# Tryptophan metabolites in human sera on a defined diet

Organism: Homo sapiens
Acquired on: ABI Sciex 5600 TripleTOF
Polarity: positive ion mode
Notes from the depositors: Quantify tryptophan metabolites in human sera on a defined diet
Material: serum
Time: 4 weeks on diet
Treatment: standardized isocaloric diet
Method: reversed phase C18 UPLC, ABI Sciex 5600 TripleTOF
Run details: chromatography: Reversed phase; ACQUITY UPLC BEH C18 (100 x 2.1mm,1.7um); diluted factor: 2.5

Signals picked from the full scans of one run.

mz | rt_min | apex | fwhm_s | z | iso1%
457.336 | 13.07 | 7.9e3 | 9 | 1 | 36
475.348 | 13.07 | 2.0e3 | 18 | - | -
195.123 | 13.11 | 4.0e3 | 9 | - | -
336.291 | 13.11 | 3.6e3 | 16 | 1 | 26
167.088 | 13.11 | 3.0e3 | 12 | - | -
425.304 | 13.11 | 2.2e3 | 18 | - | -
296.293 | 13.11 | 1.5e3 | 14 | - | -
314.306 | 13.11 | 1.4e3 | 16 | - | -
186.205 | 13.19 | 1.9e3 | 7 | - | -
353.236 | 13.19 | 1.8e3 | 14 | - | -
437.353 | 13.23 | 5.1e3 | 12 | 1 | 33
415.368 | 13.23 | 4.1e3 | 9 | 1 | 41
459.235 | 13.23 | 1.6e3 | 12 | - | -
380.302 | 13.26 | 2.7e4 | 7 | - | -
431.378 | 13.26 | 1.2e4 | 7 | - | -
409.393 | 13.26 | 8.9e3 | 9 | 1 | 30
397.305 | 13.26 | 4.9e3 | 9 | - | -
339.255 | 13.26 | 2.3e3 | 7 | - | -
403.296 | 13.26 | 1.2e3 | 9 | - | -
471.354 | 13.30 | 7.0e3 | 9 | - | -
405.253 | 13.30 | 1.6e3 | 9 | - | -
257.204 | 13.34 | 5.9e4 | 9 | - | -
468.366 | 13.34 | 5.4e4 | 7 | - | -
398.264 | 13.34 | 2.8e4 | 11 | 1 | 20
279.190 | 13.34 | 1.1e4 | 9 | 1 | 15
278.280 | 13.34 | 5.2e3 | 9 | - | -
318.277 | 13.34 | 4.0e3 | 9 | 1 | 22
171.120 | 13.34 | 2.8e3 | 9 | - | -
491.357 | 13.34 | 2.1e3 | 14 | - | -
461.347 | 13.34 | 1.2e3 | 9 | - | -
318.230 | 13.38 | 6.0e3 | 9 | 1 | 23
475.383 | 13.38 | 2.6e3 | 9 | - | -
336.291 | 13.38 | 2.5e3 | 9 | - | -
172.151 | 13.38 | 2.4e3 | 14 | - | -
421.342 | 13.38 | 2.0e3 | 18 | 1 | 22
155.122 | 13.38 | 1.5e3 | 18 | - | -
414.351 | 13.42 | 1.3e4 | 7 | 1 | 31
432.366 | 13.42 | 7.3e3 | 7 | - | -
439.322 | 13.42 | 5.9e3 | 14 | 1 | 23
454.345 | 13.42 | 3.2e3 | 11 | 2 | 28
476.355 | 13.42 | 2.6e3 | 9 | 2 | 41
296.330 | 13.42 | 2.2e3 | 14 | 1 | 22
275.194 | 13.42 | 2.1e3 | 9 | - | -
214.203 | 13.42 | 2.1e3 | 9 | - | -
253.208 | 13.42 | 1.5e3 | 9 | - | -
353.273 | 13.42 | 1.4e3 | 7 | - | -
337.240 | 13.42 | 1.3e3 | 18 | - | -
382.318 | 13.46 | 2.2e3 | 9 | - | -
270.275 | 13.49 | 5.7e3 | 9 | - | -
292.259 | 13.49 | 5.4e3 | 9 | - | -
431.353 | 13.49 | 2.2e3 | 12 | - | -
331.302 | 13.49 | 2.0e3 | 14 | - | -
410.308 | 13.49 | 1.9e3 | 12 | 2 | 50
432.326 | 13.49 | 1.6e3 | 16 | 2 | 52
334.275 | 13.49 | 1.2e3 | 23 | - | -
271.238 | 13.53 | 3.8e3 | 9 | 1 | 26
351.205 | 13.53 | 3.1e3 | 7 | - | -
429.385 | 13.53 | 2.8e3 | 12 | 1 | 28
413.188 | 13.53 | 2.8e3 | 11 | 1 | 25
271.295 | 13.53 | 1.5e3 | 37 | 1 | 21
388.293 | 13.53 | 1.3e3 | 11 | - | -
485.372 | 13.57 | 2.8e4 | 9 | 1 | 27
280.296 | 13.57 | 1.5e4 | 9 | - | -
320.294 | 13.57 | 9.1e3 | 9 | 1 | 24
445.394 | 13.57 | 2.7e3 | 11 | 1 | 25
56.053 | 13.57 | 2.3e3 | 14 | - | -
423.410 | 13.57 | 1.7e3 | 9 | 1 | 32
315.254 | 13.57 | 1.5e3 | 12 | - | -
494.386 | 13.61 | 5.5e4 | 9 | 1 | 40
307.300 | 13.61 | 7.2e3 | 14 | 1 | 24
353.274 | 13.61 | 2.2e3 | 9 | - | -
411.323 | 13.61 | 2.1e3 | 9 | 1 | 36
413.318 | 13.65 | 5.5e3 | 37 | - | -
432.364 | 13.65 | 3.0e3 | 9 | - | -
339.255 | 13.65 | 1.2e3 | 16 | - | -
200.223 | 13.69 | 6.2e3 | 9 | - | -
480.887 | 13.69 | 1.4e3 | 9 | 2 | 83
472.373 | 13.69 | 1.3e3 | 9 | 2 | 41
482.384 | 13.72 | 4.5e4 | 9 | - | -
465.388 | 13.72 | 1.3e4 | 7 | - | -
443.402 | 13.72 | 7.0e3 | 7 | 1 | 30
461.349 | 13.72 | 3.3e3 | 18 | 2 | 53
453.338 | 13.72 | 1.5e3 | 7 | - | -
451.322 | 13.72 | 1.5e3 | 18 | - | -
221.200 | 13.72 | 1.5e3 | 9 | - | -
214.204 | 13.72 | 1.4e3 | 11 | 1 | 16
458.871 | 13.72 | 1.3e3 | 9 | 2 | 58
450.355 | 13.72 | 1.2e3 | 14 | 2 | 43
408.359 | 13.76 | 5.4e3 | 9 | 1 | 30
228.222 | 13.76 | 3.7e3 | 11 | 1 | 19
281.299 | 13.76 | 3.7e3 | 21 | - | -
257.257 | 13.76 | 3.4e3 | 9 | - | -
439.333 | 13.76 | 2.3e3 | 16 | 1 | 27
263.268 | 13.76 | 2.2e3 | 21 | 1 | 24
244.219 | 13.76 | 2.1e3 | 11 | 1 | 16
226.205 | 13.76 | 1.7e3 | 11 | - | -
478.353 | 13.80 | 4.0e4 | 9 | 1 | 19
172.151 | 13.84 | 2.9e3 | 28 | 1 | 17
279.681 | 13.84 | 1.4e3 | 16 | - | -
437.427 | 13.84 | 1.3e3 | 11 | - | -
324.254 | 13.88 | 7.7e3 | 11 | 1 | 18
395.301 | 13.88 | 2.4e3 | 9 | 2 | 39
417.318 | 13.88 | 2.4e3 | 14 | 2 | 37
336.291 | 13.88 | 2.1e3 | 11 | - | -
170.135 | 13.88 | 2.0e3 | 16 | - | -
339.325 | 13.88 | 1.5e3 | 25 | 2 | 40
153.106 | 13.88 | 1.4e3 | 16 | - | -
109.111 | 13.88 | 1.2e3 | 21 | - | -
296.294 | 13.95 | 4.8e3 | 14 | 1 | 26
343.328 | 13.95 | 3.3e3 | 21 | 2 | 49
454.350 | 13.95 | 2.9e3 | 14 | - | -
267.679 | 13.95 | 2.3e3 | 9 | - | -
277.249 | 13.95 | 1.5e3 | 9 | - | -
295.262 | 13.95 | 1.3e3 | 16 | - | -
186.168 | 13.95 | 1.2e3 | 18 | - | -
282.312 | 13.95 | 1.2e3 | 18 | - | -
496.402 | 13.99 | 1.0e5 | 11 | 1 | 36
318.279 | 13.99 | 4.4e3 | 14 | - | -
468.359 | 14.03 | 5.0e3 | 11 | 2 | 44
490.375 | 14.03 | 4.7e3 | 9 | 2 | 48
367.290 | 14.03 | 4.6e3 | 9 | - | -
194.136 | 14.03 | 2.9e3 | 28 | - | -
487.896 | 14.03 | 2.1e3 | 9 | 2 | 60
155.122 | 14.03 | 2.0e3 | 23 | - | -
457.366 | 14.03 | 1.9e3 | 12 | 2 | 36
279.264 | 14.03 | 1.2e3 | 23 | 1 | 26
451.287 | 14.07 | 5.5e3 | 7 | - | -
429.303 | 14.07 | 3.5e3 | 7 | 1 | 24
465.880 | 14.07 | 1.9e3 | 11 | 2 | 53
457.420 | 14.07 | 1.5e3 | 9 | 1 | 42
427.319 | 14.07 | 1.3e3 | 12 | - | -
446.342 | 14.11 | 3.8e3 | 5 | 2 | 47
443.863 | 14.11 | 1.5e3 | 9 | 2 | 43
435.350 | 14.11 | 1.5e3 | 9 | 2 | 37
496.401 | 14.15 | 2.1e5 | 9 | - | -
497.404 | 14.15 | 1.6e5 | 7 | - | -
498.401 | 14.15 | 8.7e4 | 7 | 1 | 10
454.350 | 14.15 | 1.4e4 | 7 | - | -
478.390 | 14.15 | 3.4e3 | 7 | - | -
267.680 | 14.15 | 1.9e3 | 9 | - | -
464.342 | 14.22 | 3.5e3 | 7 | - | -
480.370 | 14.22 | 3.0e3 | 11 | - | -
365.181 | 14.22 | 2.3e3 | 7 | 1 | 16
482.354 | 14.22 | 1.8e3 | 7 | - | -
276.264 | 14.22 | 1.4e3 | 7 | - | -
401.338 | 14.26 | 2.8e3 | 7 | 1 | 23
281.281 | 14.26 | 2.3e3 | 21 | - | -
410.308 | 14.26 | 1.9e3 | 18 | 2 | 53
424.326 | 14.26 | 1.6e3 | 11 | 2 | 36
432.326 | 14.26 | 1.4e3 | 14 | - | -
465.305 | 14.30 | 7.1e3 | 7 | - | -
318.279 | 14.30 | 4.0e3 | 9 | - | -
296.294 | 14.30 | 3.0e3 | 9 | - | -
443.320 | 14.30 | 3.0e3 | 7 | 1 | 30
445.371 | 14.30 | 2.5e3 | 11 | - | -
489.404 | 14.30 | 2.4e3 | 14 | 1 | 29
391.405 | 14.30 | 1.8e3 | 14 | 1 | 30
350.273 | 14.30 | 1.3e3 | 11 | - | -
402.310 | 14.30 | 1.3e3 | 11 | 2 | 43
335.166 | 14.34 | 3.0e4 | 9 | 1 | 22
205.109 | 14.34 | 4.3e3 | 9 | - | -
149.038 | 14.34 | 2.6e3 | 9 | - | -
91.062 | 14.34 | 1.4e3 | 14 | - | -
338.272 | 14.38 | 1.8e3 | 12 | 1 | 24
486.390 | 14.38 | 1.4e3 | 9 | 2 | 44
497.886 | 14.38 | 1.4e3 | 12 | - | -
219.198 | 14.38 | 1.4e3 | 12 | 1 | 22
480.373 | 14.41 | 2.6e4 | 12 | 1 | 17
280.688 | 14.41 | 1.6e3 | 9 | - | -
480.405 | 14.45 | 5.1e4 | 12 | - | -
298.309 | 14.45 | 2.0e4 | 14 | 1 | 24
438.353 | 14.45 | 4.9e3 | 7 | 1 | 29
339.340 | 14.45 | 2.2e3 | 9 | - | -
371.234 | 14.45 | 1.3e3 | 12 | 1 | 31
353.221 | 14.45 | 1.2e3 | 14 | 1 | 27
284.328 | 14.49 | 9.8e4 | 16 | 1 | 26
482.421 | 14.49 | 3.2e4 | 7 | - | -
475.367 | 14.49 | 2.1e3 | 18 | 2 | 41
447.402 | 14.49 | 1.6e3 | 28 | 1 | 31
393.273 | 14.49 | 1.2e3 | 18 | - | -
415.205 | 14.49 | 1.2e3 | 14 | - | -
301.177 | 14.53 | 7.5e3 | 9 | 1 | 13
463.291 | 14.53 | 4.8e3 | 9 | - | -
308.331 | 14.53 | 1.7e3 | 11 | 1 | 24
348.330 | 14.53 | 1.4e3 | 14 | - | -
320.294 | 14.57 | 3.3e4 | 14 | 1 | 19
280.296 | 14.57 | 1.5e4 | 14 | 1 | 25
263.267 | 14.57 | 2.6e3 | 16 | - | -
172.151 | 14.57 | 1.3e3 | 14 | - | -
149.038 | 14.57 | 1.3e3 | 14 | - | -
283.275 | 14.57 | 1.2e3 | 14 | - | -
194.136 | 14.57 | 1.2e3 | 9 | - | -
413.317 | 14.61 | 9.4e3 | 16 | 1 | 34
489.344 | 14.61 | 6.8e3 | 9 | 1 | 41
449.346 | 14.61 | 5.4e3 | 16 | 1 | 36
483.437 | 14.61 | 3.1e3 | 9 | - | -
342.321 | 14.61 | 2.5e3 | 14 | 2 | 42
354.237 | 14.61 | 2.0e3 | 11 | 1 | 23
431.333 | 14.61 | 1.9e3 | 21 | 1 | 47
453.350 | 14.61 | 1.5e3 | 14 | - | -
338.383 | 14.61 | 1.3e3 | 11 | - | -
279.264 | 14.61 | 1.3e3 | 11 | - | -
369.397 | 14.64 | 7.6e3 | 37 | 1 | 35
257.277 | 14.64 | 7.3e3 | 11 | 1 | 19
465.341 | 14.64 | 5.7e3 | 11 | 1 | 26
425.343 | 14.64 | 4.0e3 | 16 | 1 | 24
391.332 | 14.64 | 3.6e3 | 37 | 1 | 36
407.330 | 14.64 | 2.9e3 | 9 | 1 | 23
395.270 | 14.64 | 2.2e3 | 11 | 1 | 33
60.048 | 14.64 | 2.1e3 | 11 | - | -
457.336 | 14.64 | 1.9e3 | 9 | - | -
471.439 | 14.64 | 1.4e3 | 18 | - | -
389.316 | 14.64 | 1.3e3 | 16 | 1 | 27
239.264 | 14.64 | 1.3e3 | 14 | - | -
479.322 | 14.68 | 6.1e3 | 9 | 1 | 27
228.222 | 14.68 | 5.1e3 | 9 | 1 | 14
226.206 | 14.68 | 4.0e3 | 9 | - | -
221.200 | 14.68 | 3.8e3 | 5 | - | -
250.206 | 14.68 | 3.5e3 | 9 | - | -
266.204 | 14.68 | 2.7e3 | 9 | - | -
240.223 | 14.68 | 2.1e3 | 7 | 1 | 21
242.239 | 14.68 | 2.0e3 | 9 | - | -
235.217 | 14.68 | 1.4e3 | 12 | - | -
223.194 | 14.68 | 1.2e3 | 18 | 1 | 15
352.288 | 14.72 | 8.8e4 | 9 | - | -
214.203 | 14.72 | 6.5e4 | 9 | 1 | 13
212.187 | 14.72 | 3.4e4 | 9 | 1 | 17
207.182 | 14.72 | 2.2e4 | 12 | - | -
236.189 | 14.72 | 2.1e4 | 9 | - | -
197.174 | 14.72 | 1.4e4 | 9 | - | -
195.159 | 14.72 | 1.3e4 | 9 | 1 | 13
350.273 | 14.72 | 9.9e3 | 9 | - | -
177.145 | 14.72 | 9.5e3 | 14 | - | -
194.173 | 14.72 | 7.5e3 | 9 | - | -
184.188 | 14.72 | 5.0e3 | 9 | - | -
149.147 | 14.72 | 4.8e3 | 9 | - | -
159.132 | 14.72 | 3.6e3 | 14 | - | -
161.148 | 14.72 | 3.3e3 | 9 | - | -
206.174 | 14.72 | 2.6e3 | 9 | - | -
464.371 | 14.72 | 1.9e3 | 11 | - | -
330.303 | 14.72 | 1.7e3 | 9 | - | -
200.186 | 14.80 | 2.2e4 | 9 | 1 | 12
222.171 | 14.80 | 9.5e3 | 9 | 1 | 19
193.164 | 14.80 | 8.0e3 | 12 | - | -
183.157 | 14.80 | 7.7e3 | 9 | - | -
256.256 | 14.80 | 7.3e3 | 9 | - | -
163.128 | 14.80 | 5.6e3 | 9 | - | -
135.130 | 14.80 | 3.7e3 | 9 | 1 | 16
343.328 | 14.80 | 3.6e3 | 30 | - | -
170.171 | 14.80 | 1.7e3 | 14 | - | -
147.131 | 14.80 | 1.3e3 | 12 | - | -
228.255 | 14.87 | 3.8e4 | 9 | - | -
186.168 | 14.87 | 9.1e3 | 9 | - | -
244.218 | 14.87 | 5.5e3 | 11 | - | -
208.154 | 14.87 | 5.3e3 | 18 | - | -
226.205 | 14.87 | 4.3e3 | 9 | - | -
149.111 | 14.87 | 2.7e3 | 9 | - | -
250.206 | 14.87 | 2.5e3 | 11 | - | -
121.112 | 14.87 | 2.0e3 | 11 | - | -
211.192 | 14.87 | 1.7e3 | 16 | - | -
214.203 | 14.91 | 3.7e4 | 9 | - | -
230.201 | 14.91 | 2.1e4 | 14 | - | -
207.182 | 14.91 | 1.7e4 | 7 | - | -
236.188 | 14.91 | 1.4e4 | 9 | - | -
212.188 | 14.91 | 1.2e4 | 11 | - | -
197.175 | 14.91 | 1.1e4 | 9 | - | -
213.172 | 14.91 | 7.5e3 | 11 | - | -
179.161 | 14.91 | 5.4e3 | 11 | - | -
161.149 | 14.91 | 3.2e3 | 14 | - | -
149.147 | 14.91 | 3.1e3 | 16 | - | -
167.160 | 14.91 | 2.5e3 | 14 | - | -
185.193 | 14.91 | 1.4e3 | 11 | - | -
95.093 | 14.91 | 1.4e3 | 41 | - | -
451.221 | 14.95 | 8.2e3 | 9 | 1 | 20
473.206 | 14.95 | 2.4e3 | 9 | 1 | 18
352.288 | 14.99 | 1.5e5 | 9 | 1 | 24
194.136 | 14.99 | 2.7e4 | 7 | 1 | 12
306.277 | 14.99 | 2.4e4 | 9 | 1 | 19
165.130 | 14.99 | 1.9e4 | 7 | - | -
350.273 | 14.99 | 1.7e4 | 7 | 1 | 23
312.291 | 14.99 | 1.6e4 | 9 | 1 | 22
210.133 | 14.99 | 1.0e4 | 7 | 1 | 11
193.129 | 14.99 | 8.9e3 | 7 | - | -
200.186 | 14.99 | 8.4e3 | 7 | - | -
375.368 | 14.99 | 5.4e3 | 14 | 1 | 24
166.136 | 14.99 | 5.4e3 | 7 | - | -
216.183 | 14.99 | 4.4e3 | 7 | - | -
368.265 | 14.99 | 3.9e3 | 9 | 1 | 19
294.278 | 14.99 | 3.0e3 | 9 | - | -
164.122 | 14.99 | 2.6e3 | 7 | - | -
239.140 | 14.99 | 1.9e3 | 7 | - | -
278.277 | 14.99 | 1.8e3 | 11 | - | -
375.296 | 14.99 | 1.7e3 | 7 | - | -
296.293 | 14.99 | 1.6e3 | 11 | - | -
172.151 | 15.03 | 2.6e4 | 7 | 1 | 11
170.135 | 15.03 | 2.2e4 | 7 | - | -
155.122 | 15.03 | 1.7e4 | 7 | - | -
153.106 | 15.03 | 1.4e4 | 7 | - | -
135.093 | 15.03 | 9.3e3 | 7 | - | -
109.111 | 15.03 | 9.1e3 | 7 | - | -
188.148 | 15.03 | 4.7e3 | 7 | - | -
152.122 | 15.03 | 4.6e3 | 7 | - | -
125.108 | 15.03 | 3.9e3 | 7 | - | -
183.158 | 15.03 | 3.0e3 | 7 | - | -
107.095 | 15.03 | 2.9e3 | 7 | - | -
142.136 | 15.03 | 2.8e3 | 7 | - | -
330.303 | 15.03 | 2.0e3 | 9 | 1 | 21
93.077 | 15.03 | 1.5e3 | 14 | - | -
67.059 | 15.03 | 1.4e3 | 14 | - | -
401.339 | 15.07 | 2.8e3 | 9 | 1 | 26
186.169 | 15.10 | 2.1e4 | 7 | - | -
208.154 | 15.10 | 1.0e4 | 7 | - | -
139.125 | 15.10 | 1.9e3 | 14 | - | -
121.112 | 15.10 | 1.8e3 | 9 | - | -
123.128 | 15.10 | 1.6e3 | 11 | - | -
122.108 | 15.10 | 1.5e3 | 14 | - | -
441.341 | 15.10 | 1.3e3 | 28 | - | -
81.076 | 15.10 | 1.2e3 | 23 | - | -
493.339 | 15.18 | 1.0e4 | 9 | - | -
180.119 | 15.18 | 2.0e3 | 18 | - | -
172.150 | 15.26 | 8.9e4 | 9 | 1 | 9
155.121 | 15.26 | 8.3e4 | 9 | - | -
352.288 | 15.26 | 7.1e4 | 9 | 1 | 22
188.147 | 15.26 | 6.3e4 | 9 | - | -
109.110 | 15.26 | 5.2e4 | 9 | - | -
194.135 | 15.26 | 4.3e4 | 9 | 1 | 7
165.129 | 15.26 | 2.5e4 | 9 | - | -
170.135 | 15.26 | 2.4e4 | 9 | - | -
306.276 | 15.26 | 2.3e4 | 9 | - | -
142.136 | 15.26 | 2.3e4 | 9 | - | -
171.119 | 15.26 | 2.2e4 | 9 | - | -
153.106 | 15.26 | 1.6e4 | 9 | - | -
125.107 | 15.26 | 1.4e4 | 9 | - | -
210.133 | 15.26 | 1.1e4 | 9 | 1 | 7
135.093 | 15.26 | 1.0e4 | 9 | - | -
193.128 | 15.26 | 9.7e3 | 9 | - | -
97.109 | 15.26 | 3.7e3 | 9 | - | -
312.290 | 15.26 | 3.7e3 | 9 | - | -
107.095 | 15.26 | 3.7e3 | 9 | - | -
152.122 | 15.26 | 3.6e3 | 9 | - | -
166.135 | 15.26 | 3.3e3 | 7 | - | -
164.121 | 15.26 | 2.8e3 | 9 | - | -
137.109 | 15.26 | 2.7e3 | 9 | - | -
119.096 | 15.26 | 2.0e3 | 9 | - | -
91.061 | 15.26 | 1.7e3 | 9 | - | -
93.077 | 15.26 | 1.5e3 | 7 | - | -
81.076 | 15.26 | 1.5e3 | 9 | - | -
111.090 | 15.26 | 1.4e3 | 14 | - | -
239.139 | 15.26 | 1.3e3 | 7 | - | -
311.351 | 15.33 | 6.3e4 | 11 | 1 | 16
54.012 | 15.33 | 1.2e4 | 23 | - | -
309.369 | 15.33 | 1.6e3 | 16 | - | -
310.346 | 15.37 | 1.4e5 | 11 | - | -
416.367 | 15.37 | 8.6e3 | 9 | 1 | 38
413.318 | 15.37 | 6.8e3 | 9 | - | -
293.319 | 15.37 | 4.4e3 | 11 | 1 | 19
333.321 | 15.37 | 2.9e3 | 11 | 1 | 23
315.212 | 15.37 | 2.8e3 | 9 | 1 | 24
332.332 | 15.37 | 2.8e3 | 9 | - | -
431.442 | 15.37 | 1.4e3 | 9 | - | -
349.316 | 15.41 | 4.4e3 | 7 | - | -
331.302 | 15.41 | 2.0e3 | 7 | - | -
482.385 | 15.45 | 1.4e4 | 7 | 1 | 22
401.340 | 15.45 | 2.2e3 | 12 | 1 | 28
281.697 | 15.49 | 2.2e3 | 7 | - | -
312.363 | 15.53 | 4.7e3 | 14 | 1 | 24
447.403 | 15.53 | 1.5e3 | 32 | 1 | 32
254.278 | 15.53 | 1.2e3 | 9 | - | -
421.309 | 15.60 | 3.6e3 | 9 | 1 | 26
429.372 | 15.60 | 2.7e3 | 11 | 1 | 23
473.405 | 15.60 | 2.6e3 | 11 | 1 | 27
366.307 | 15.64 | 2.7e3 | 14 | 1 | 36
427.358 | 15.64 | 1.9e3 | 16 | 1 | 31
385.342 | 15.64 | 1.4e3 | 9 | - | -
247.270 | 15.68 | 9.2e3 | 16 | 1 | 22
352.289 | 15.68 | 3.4e3 | 7 | - | -
213.208 | 15.68 | 2.8e3 | 16 | - | -
199.191 | 15.68 | 2.7e3 | 16 | 1 | 20
281.281 | 15.68 | 2.3e3 | 25 | 1 | 19
185.173 | 15.68 | 2.2e3 | 16 | 1 | 19
467.357 | 15.68 | 2.1e3 | 11 | 1 | 27
331.302 | 15.68 | 1.4e3 | 11 | - | -
409.344 | 15.68 | 1.2e3 | 23 | 1 | 32
283.296 | 15.72 | 6.8e4 | 16 | 1 | 23
265.283 | 15.72 | 4.4e4 | 16 | 1 | 22
451.221 | 15.72 | 2.4e4 | 9 | 1 | 20
413.318 | 15.72 | 1.2e4 | 32 | 1 | 34
369.397 | 15.72 | 1.2e4 | 25 | 1 | 29
348.330 | 15.72 | 9.0e3 | 9 | - | -
242.275 | 15.72 | 7.4e3 | 7 | - | -
473.206 | 15.72 | 6.7e3 | 9 | 1 | 21
326.344 | 15.72 | 4.7e3 | 9 | 1 | 23
349.329 | 15.72 | 3.8e3 | 16 | - | -
495.191 | 15.72 | 3.1e3 | 9 | - | -
227.226 | 15.72 | 2.3e3 | 16 | - | -
308.331 | 15.72 | 2.2e3 | 9 | - | -
380.256 | 15.72 | 2.1e3 | 18 | 1 | 28
360.331 | 15.72 | 2.1e3 | 7 | - | -
171.156 | 15.72 | 1.8e3 | 16 | 1 | 17
389.313 | 15.72 | 1.7e3 | 9 | - | -
